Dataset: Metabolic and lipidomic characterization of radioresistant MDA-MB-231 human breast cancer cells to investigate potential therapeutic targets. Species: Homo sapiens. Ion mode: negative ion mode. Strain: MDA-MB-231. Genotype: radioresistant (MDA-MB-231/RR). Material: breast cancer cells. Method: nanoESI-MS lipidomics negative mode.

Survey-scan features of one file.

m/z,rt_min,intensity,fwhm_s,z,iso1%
1064.9,1.39,2.7e3,4,-,-
552.1,1.39,4.4e3,4,-,-
633.2,1.39,3.9e3,4,-,-
632.7,1.39,3.6e3,4,-,-
630.3,1.39,3.5e3,7,-,-
834.2,1.39,3.0e3,2,-,-
1058.4,1.39,2.7e3,14,1,78
579.3,1.39,3.7e3,10,-,-
1067.1,1.39,3.5e3,15,-,-
831.1,1.39,3.4e3,1,-,-
599.2,1.39,3.0e3,3,-,-
549.1,1.39,2.9e3,10,-,-
630.7,1.39,2.9e3,1,-,-
561.3,1.39,6.8e3,4,-,-
759.4,1.39,5.3e3,8,-,-
539.4,1.39,4.7e3,1,-,-
759.2,1.39,3.8e3,4,-,-
626.2,1.39,3.3e3,3,-,-
749.6,1.39,3.2e3,4,-,-
1038.2,1.39,2.8e3,3,-,-
583.4,1.40,5.5e3,3,-,-
509.1,1.40,5.3e3,8,-,-
886.5,1.40,5.2e3,5,-,-
810.1,1.40,4.3e3,16,-,-
864.5,1.40,3.1e3,2,-,-
785.3,1.40,6.8e3,1,-,-
595.2,1.40,6.5e3,5,-,-
567.1,1.40,6.1e3,10,-,-
614.4,1.40,4.0e3,3,-,-
632.0,1.40,3.9e3,8,-,-
569.3,1.40,3.3e3,8,-,-
1065.0,1.40,3.1e3,18,-,-
888.7,1.40,3.0e3,8,-,-
789.4,1.40,6.7e3,14,-,-
607.2,1.40,5.6e3,10,-,-
615.7,1.40,5.5e3,1,-,-
719.5,1.40,3.6e3,1,-,-
861.5,1.40,3.5e3,3,1,64
745.6,1.40,3.2e3,18,-,-
605.0,1.40,2.9e3,3,-,-
721.6,1.40,4.1e3,3,-,-
750.6,1.40,3.5e3,6,-,-
590.9,1.40,3.0e3,6,-,-
575.4,1.40,3.0e3,2,-,-
578.3,1.41,6.6e3,5,-,-
887.6,1.41,5.3e3,4,-,-
577.1,1.41,3.9e3,8,-,-
581.8,1.41,3.4e3,6,-,-
607.3,1.41,5.2e3,2,-,-
599.9,1.41,4.6e3,7,-,-
582.0,1.41,4.1e3,1,-,-
836.5,1.41,3.9e3,7,-,-
791.6,1.41,3.1e3,3,-,-
583.5,1.41,5.4e3,1,-,-
819.4,1.41,3.8e3,6,-,-
888.6,1.41,3.4e3,5,-,-
783.2,1.41,3.3e3,4,-,-
624.2,1.41,3.2e3,10,-,-
807.6,1.41,6.3e3,9,-,-
557.1,1.41,4.7e3,17,-,-
776.6,1.41,3.2e3,3,1,65
790.6,1.41,3.0e3,1,-,-
588.1,1.42,5.4e3,5,-,-
719.6,1.42,3.6e3,4,-,-
1068.1,1.42,2.7e3,1,-,-
630.7,1.42,4.2e3,19,-,-
615.0,1.42,3.8e3,6,-,-
632.3,1.42,3.6e3,9,-,-
791.4,1.42,2.9e3,8,-,-
818.5,1.42,5.5e3,8,-,-
863.8,1.42,3.8e3,1,-,-
745.7,1.42,3.3e3,2,-,-
1065.5,1.42,3.1e3,9,-,-
746.8,1.42,2.8e3,3,-,-
606.7,1.42,5.7e3,4,-,-
560.1,1.42,4.8e3,22,-,-
534.2,1.42,3.5e3,6,-,-
591.4,1.42,3.2e3,6,-,-
598.1,1.42,4.3e3,10,-,-
560.0,1.42,4.2e3,6,-,-
552.2,1.42,3.6e3,4,-,-
569.1,1.42,3.2e3,5,-,-
836.2,1.42,2.7e3,2,-,-
589.0,1.43,4.5e3,12,-,-
576.2,1.43,4.2e3,2,-,-
579.0,1.43,3.8e3,10,-,-
540.1,1.43,3.5e3,3,-,-
789.6,1.43,6.4e3,1,-,-
614.2,1.43,4.8e3,4,-,-
549.9,1.43,4.2e3,4,-,-
834.9,1.43,3.5e3,1,-,-
628.3,1.43,3.0e3,10,-,-
609.1,1.43,6.9e3,11,-,-
612.4,1.43,6.0e3,11,-,-
889.5,1.43,3.0e3,3,-,-
864.6,1.43,3.0e3,6,-,-
557.1,1.43,5.3e3,6,-,-
835.6,1.43,4.6e3,7,-,-
567.8,1.43,4.3e3,1,-,-
534.4,1.43,4.1e3,2,-,-
606.2,1.43,3.8e3,5,-,-
551.1,1.43,3.8e3,9,-,-
568.1,1.43,6.4e3,13,-,-
844.5,1.43,3.1e3,8,-,-
539.1,1.44,6.6e3,3,-,-
567.1,1.44,5.8e3,5,-,-
576.0,1.44,5.0e3,7,-,-
510.8,1.44,4.0e3,4,-,-
861.6,1.44,3.5e3,4,-,-
1038.4,1.44,3.2e3,1,-,-
592.9,1.44,3.0e3,4,-,-
536.2,1.44,5.7e3,1,-,-
587.9,1.44,5.1e3,11,-,-
626.1,1.44,3.6e3,7,-,-
748.6,1.44,6.2e3,7,-,-
510.2,1.44,2.9e3,14,-,-
590.2,1.44,4.9e3,11,-,-
616.9,1.44,4.6e3,12,-,-
641.9,1.44,3.9e3,4,-,-
885.1,1.44,3.3e3,1,-,-
812.4,1.44,3.1e3,6,-,-
758.8,1.44,2.8e3,1,-,-
538.0,1.45,5.7e3,7,-,-
718.7,1.45,4.6e3,1,-,-
761.7,1.45,4.3e3,1,-,-
721.5,1.45,3.9e3,3,1,66
600.3,1.45,3.6e3,3,-,-
773.6,1.45,3.0e3,9,-,-
512.3,1.45,2.9e3,1,-,-
610.8,1.45,6.5e3,11,-,-
567.1,1.45,5.5e3,9,-,-
758.1,1.45,5.2e3,11,-,-
863.6,1.45,5.2e3,3,-,-
1063.5,1.45,3.8e3,1,1,84
618.1,1.45,3.4e3,10,-,-
778.6,1.45,3.3e3,1,1,50
818.1,1.45,3.1e3,2,-,-
1041.1,1.45,3.0e3,5,-,-
626.4,1.45,2.9e3,1,-,-
587.8,1.45,6.6e3,12,-,-
609.8,1.45,6.1e3,7,-,-
789.8,1.45,5.2e3,7,-,-
748.7,1.45,4.7e3,1,-,-
1063.2,1.45,3.9e3,2,1,83
1040.5,1.45,3.8e3,9,-,-
831.5,1.45,3.5e3,10,-,-
766.5,1.45,3.4e3,5,-,-
625.7,1.45,3.3e3,3,-,-
1014.5,1.45,3.3e3,3,1,66
1068.3,1.45,3.2e3,10,-,-
1067.7,1.45,3.0e3,16,-,-
820.4,1.45,2.9e3,5,-,-
628.1,1.45,2.9e3,6,-,-
508.5,1.45,2.8e3,2,-,-
636.4,1.45,2.7e3,2,1,61
592.1,1.45,6.0e3,7,-,-
718.6,1.45,5.9e3,5,1,67
887.6,1.45,5.5e3,5,-,-
629.8,1.45,4.3e3,1,-,-
775.6,1.45,4.3e3,6,-,-
559.5,1.45,4.0e3,1,-,-
551.8,1.45,3.3e3,6,-,-
831.5,1.45,3.1e3,1,-,-
750.5,1.45,3.1e3,6,-,-
766.5,1.45,3.0e3,6,-,-
1042.5,1.45,2.9e3,3,-,-
1087.8,1.45,2.9e3,17,-,-
1012.7,1.45,2.8e3,9,-,-
1087.8,1.45,2.8e3,3,-,-
785.1,1.45,6.3e3,2,-,-
609.7,1.45,5.3e3,1,-,-
588.4,1.45,4.3e3,1,-,-
552.2,1.45,4.3e3,8,-,-
805.8,1.45,3.4e3,10,-,-
790.0,1.45,3.3e3,1,-,-
579.7,1.45,3.2e3,6,-,-
599.8,1.45,3.1e3,2,-,-
536.0,1.46,6.6e3,16,-,-
607.9,1.46,6.4e3,5,-,-
600.0,1.46,4.5e3,7,1,47
614.5,1.46,3.6e3,3,-,-
538.1,1.46,5.4e3,9,-,-
583.7,1.46,4.6e3,1,-,-
575.9,1.46,4.5e3,7,-,-
597.9,1.46,4.5e3,17,-,-
722.6,1.46,3.7e3,10,-,-
833.5,1.46,3.5e3,9,-,-
630.0,1.46,3.4e3,8,-,-
593.4,1.46,3.2e3,1,-,-
831.7,1.46,3.1e3,7,-,-
512.0,1.46,2.9e3,14,-,-
986.7,1.46,2.9e3,1,-,-
611.2,1.46,6.6e3,6,-,-
611.4,1.46,6.2e3,4,-,-
617.7,1.46,2.9e3,10,-,-
790.4,1.46,4.9e3,6,-,-
641.2,1.46,2.7e3,3,-,-
539.0,1.46,6.1e3,3,-,-
807.0,1.46,4.4e3,5,-,-
835.8,1.46,4.2e3,3,-,-
883.6,1.46,3.3e3,3,-,-
864.5,1.46,3.0e3,5,-,-
578.0,1.47,6.5e3,7,-,-
606.3,1.47,5.2e3,5,-,-
758.2,1.47,4.4e3,11,-,-
579.0,1.47,4.0e3,7,-,-
559.2,1.47,6.2e3,4,-,-
718.5,1.47,5.6e3,3,-,-
582.0,1.47,4.4e3,1,-,-
888.6,1.47,3.5e3,8,1,78
775.6,1.47,3.4e3,2,-,-
598.4,1.47,3.3e3,4,-,-
1039.8,1.47,2.8e3,10,-,-
886.6,1.47,6.1e3,6,-,-
611.0,1.47,6.1e3,4,-,-
597.2,1.47,4.4e3,9,-,-
762.4,1.47,4.0e3,7,-,-
1065.1,1.47,3.5e3,25,-,-
599.9,1.47,3.2e3,3,-,-
774.6,1.47,3.9e3,3,-,-
790.6,1.47,3.8e3,2,1,80
1041.6,1.47,3.3e3,6,-,-
1075.4,1.47,2.7e3,1,-,-
808.2,1.48,6.1e3,9,-,-
556.7,1.48,4.2e3,7,-,-
836.4,1.48,3.1e3,7,-,-
887.6,1.48,6.9e3,6,-,-
580.0,1.48,4.8e3,4,-,-
835.3,1.48,3.6e3,1,-,-
601.0,1.48,3.5e3,8,-,-
1068.3,1.48,3.3e3,14,1,78
596.8,1.48,3.2e3,3,-,-
639.1,1.48,3.0e3,5,-,-
1069.8,1.48,3.0e3,2,1,70
1014.5,1.48,2.8e3,7,-,-
607.0,1.48,6.8e3,6,-,-
836.4,1.48,3.4e3,9,-,-
632.8,1.48,3.2e3,6,-,-
539.2,1.48,7.0e3,4,-,-
1064.7,1.48,3.6e3,2,-,-
534.0,1.48,3.2e3,8,-,-
606.0,1.48,3.1e3,1,-,-
1060.2,1.48,2.8e3,1,-,-
807.3,1.49,6.0e3,10,-,-
614.0,1.49,4.5e3,6,-,-
749.6,1.49,3.7e3,7,-,-
588.9,1.49,3.5e3,7,-,-
607.1,1.49,5.7e3,4,-,-
568.4,1.49,5.3e3,1,1,57
593.5,1.49,4.8e3,1,-,-
631.2,1.49,3.8e3,5,-,-
577.2,1.49,3.7e3,13,-,-
606.6,1.49,3.5e3,1,-,-
635.0,1.49,3.2e3,13,-,-
746.5,1.49,3.2e3,6,-,-
566.6,1.49,6.7e3,3,-,-
886.6,1.49,6.4e3,4,-,-
561.5,1.49,6.2e3,2,-,-
538.5,1.49,4.6e3,5,-,-
819.5,1.49,4.3e3,5,-,-
591.2,1.49,4.1e3,17,-,-
633.0,1.49,3.9e3,10,-,-
556.4,1.49,3.5e3,2,-,-
622.1,1.49,2.8e3,8,-,-
623.3,1.49,2.7e3,10,-,-
595.6,1.49,5.7e3,3,-,-
589.0,1.49,4.8e3,8,-,-
597.1,1.49,4.3e3,9,-,-
632.4,1.49,3.6e3,3,-,-
693.5,1.49,3.4e3,3,-,-
642.1,1.49,3.0e3,19,-,-
622.3,1.49,2.9e3,5,-,-
808.5,1.49,5.9e3,8,-,-
579.5,1.49,3.5e3,5,-,-
766.7,1.49,3.1e3,3,-,-
805.3,1.49,3.1e3,5,-,-
553.0,1.49,2.8e3,12,-,-
634.6,1.49,2.8e3,1,-,-
832.3,1.49,2.8e3,9,-,-
579.5,1.49,2.7e3,3,-,-
608.6,1.50,6.6e3,3,-,-
1036.7,1.50,2.8e3,9,-,-
748.6,1.50,5.7e3,5,-,-
511.1,1.50,4.9e3,10,1,41
567.7,1.50,3.0e3,1,-,-
538.9,1.50,6.0e3,5,-,-
558.6,1.50,5.9e3,1,-,-
613.1,1.50,5.7e3,6,-,-
511.1,1.50,5.4e3,6,1,38
509.0,1.51,4.9e3,5,-,-
863.6,1.51,4.6e3,5,1,65
596.6,1.51,5.0e3,1,-,-
1040.8,1.51,3.2e3,6,-,-
865.5,1.51,2.9e3,4,-,-
561.4,1.51,6.9e3,9,-,-
592.1,1.51,6.6e3,5,1,61
760.6,1.51,6.5e3,1,-,-
557.1,1.51,5.0e3,9,-,-
625.6,1.51,3.1e3,3,-,-
556.4,1.51,2.9e3,2,-,-
1061.9,1.51,2.7e3,9,-,-
609.5,1.51,6.3e3,7,-,-
592.3,1.51,5.2e3,5,-,-
591.6,1.51,4.3e3,4,-,-
835.5,1.51,4.0e3,4,-,-
750.6,1.51,3.8e3,4,-,-
774.4,1.51,3.6e3,5,-,-
1067.3,1.51,3.5e3,9,-,-
721.6,1.51,3.4e3,6,-,-
783.8,1.51,3.1e3,3,-,-
625.1,1.51,2.7e3,7,-,-
719.6,1.51,4.4e3,5,-,-
818.3,1.51,4.2e3,2,-,-
626.4,1.51,3.6e3,5,1,45
834.4,1.51,3.5e3,10,-,-
551.9,1.51,3.4e3,2,-,-
1066.3,1.51,2.8e3,2,-,-
590.0,1.52,5.5e3,5,-,-
509.1,1.52,4.9e3,1,-,-
550.1,1.52,4.7e3,3,-,-
760.8,1.52,4.6e3,1,-,-
577.3,1.52,3.9e3,14,-,-
510.8,1.52,3.6e3,1,-,-
809.4,1.52,2.8e3,3,-,-
566.8,1.52,5.3e3,2,-,-
559.6,1.52,4.4e3,3,-,-
593.3,1.52,4.3e3,2,-,-
642.3,1.52,3.2e3,2,-,-
1066.5,1.52,3.6e3,11,-,-
886.3,1.52,3.3e3,1,-,-
639.5,1.52,3.3e3,5,-,-
550.0,1.52,4.6e3,7,-,-
775.6,1.52,3.8e3,5,-,-
1042.6,1.52,3.1e3,2,-,-
585.8,1.52,6.7e3,1,-,-
608.1,1.52,6.2e3,8,-,-
640.1,1.52,3.6e3,13,-,-
549.7,1.52,3.6e3,3,-,-
757.6,1.52,2.9e3,3,-,-
612.6,1.53,5.6e3,16,-,-
718.6,1.53,5.6e3,3,-,-
863.9,1.53,4.1e3,1,-,-
861.7,1.53,3.9e3,1,1,61
640.0,1.53,3.5e3,11,-,-
863.6,1.53,4.7e3,6,-,-
759.3,1.53,4.6e3,3,-,-
560.6,1.53,4.2e3,1,-,-
551.0,1.53,4.1e3,5,-,-
605.0,1.53,3.0e3,7,-,-
533.4,1.53,2.8e3,4,-,-
559.2,1.53,6.2e3,6,-,-
509.3,1.53,5.1e3,2,-,-
790.4,1.53,4.5e3,4,1,59
634.0,1.53,3.0e3,13,-,-
807.6,1.53,6.4e3,9,-,-
810.4,1.53,3.6e3,8,-,-
776.6,1.53,3.5e3,7,-,-
576.1,1.54,4.9e3,11,-,-
819.5,1.54,3.9e3,6,1,72
1041.5,1.54,3.1e3,8,-,-
1088.5,1.54,2.8e3,7,1,57
590.3,1.54,4.5e3,6,-,-
552.0,1.54,4.3e3,3,-,-
534.2,1.54,4.0e3,7,-,-
580.3,1.54,4.6e3,10,-,-
625.9,1.54,3.0e3,9,-,-
534.4,1.54,3.8e3,3,-,-
600.3,1.54,3.5e3,6,-,-
631.9,1.54,3.4e3,7,-,-
773.6,1.54,2.9e3,2,1,76
808.1,1.54,5.8e3,2,1,68
748.6,1.54,5.8e3,9,-,-
508.9,1.54,5.0e3,2,-,-
567.4,1.54,4.2e3,1,-,-
718.7,1.54,3.8e3,1,-,-
568.1,1.55,6.7e3,16,-,-
614.0,1.55,5.6e3,10,-,-
581.2,1.55,3.3e3,2,-,-
578.0,1.55,6.9e3,12,-,-
534.8,1.55,6.5e3,1,-,-
761.2,1.55,5.4e3,5,-,-
588.2,1.55,4.7e3,2,-,-
597.4,1.55,4.3e3,4,-,-
775.6,1.55,3.3e3,4,-,-
831.6,1.55,3.3e3,12,-,-
510.3,1.55,3.0e3,7,-,-
818.9,1.55,2.7e3,1,-,-
582.3,1.55,6.9e3,8,-,-
595.3,1.55,6.1e3,6,-,-
540.0,1.55,4.0e3,12,-,-
549.0,1.55,3.5e3,6,-,-
1040.4,1.55,3.2e3,2,-,-
766.6,1.55,3.1e3,7,1,61
806.1,1.55,2.9e3,2,-,-
618.0,1.55,2.9e3,2,-,-
511.7,1.55,2.8e3,3,-,-
886.6,1.55,6.3e3,2,1,89
615.1,1.55,3.8e3,8,-,-
1068.0,1.55,3.6e3,18,-,-
693.5,1.55,3.4e3,6,-,-
